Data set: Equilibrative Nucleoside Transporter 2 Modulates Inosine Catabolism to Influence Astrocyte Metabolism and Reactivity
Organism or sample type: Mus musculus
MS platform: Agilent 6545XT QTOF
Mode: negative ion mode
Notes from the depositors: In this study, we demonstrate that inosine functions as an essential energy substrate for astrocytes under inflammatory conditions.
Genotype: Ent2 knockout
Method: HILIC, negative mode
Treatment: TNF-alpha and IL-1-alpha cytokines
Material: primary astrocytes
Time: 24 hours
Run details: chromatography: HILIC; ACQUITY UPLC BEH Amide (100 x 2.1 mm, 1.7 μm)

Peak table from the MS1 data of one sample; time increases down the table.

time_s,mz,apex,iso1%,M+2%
5,69.0,3.1e2,-,-
9,117.0,2.8e2,-,-
18,80.9,2.8e2,-,-
23,283.3,2.4e2,-,-
23,99.0,2.9e2,-,-
29,73.0,3.6e2,-,-
30,122.0,2.9e2,-,-
30,78.9,3.0e2,-,-
32,283.3,2.6e2,-,-
36,80.9,2.6e2,-,-
37,99.0,3.2e2,-,-
39,117.0,3.4e2,-,-
39,283.3,2.7e2,-,-
75,124.0,3.7e2,-,-
75,57.0,3.5e2,-,-
82,242.2,3.5e2,-,-
86,165.0,2.5e2,-,-
89,217.0,2.9e2,-,-
90,261.0,3.7e2,-,-
102,128.1,3.5e2,-,-
103,255.2,3.2e2,-,-
107,69.0,3.5e2,-,-
111,173.0,3.1e2,-,-
113,234.0,3.2e2,-,-
125,217.1,3.4e2,-,-
126,223.0,3.0e2,-,-
129,162.8,3.6e2,-,-
134,255.2,2.4e2,-,-
141,201.0,3.3e2,-,-
142,146.1,2.8e2,-,-
144,154.9,3.5e2,-,-
144,217.0,3.2e2,-,-
147,98.0,2.5e2,-,-
149,140.0,3.8e2,-,-
150,89.0,3.8e2,-,-
150,65.0,3.7e2,-,-
157,154.9,3.0e2,-,-
157,141.0,3.4e2,-,-
157,122.0,3.2e2,-,-
167,257.9,3.5e2,-,-
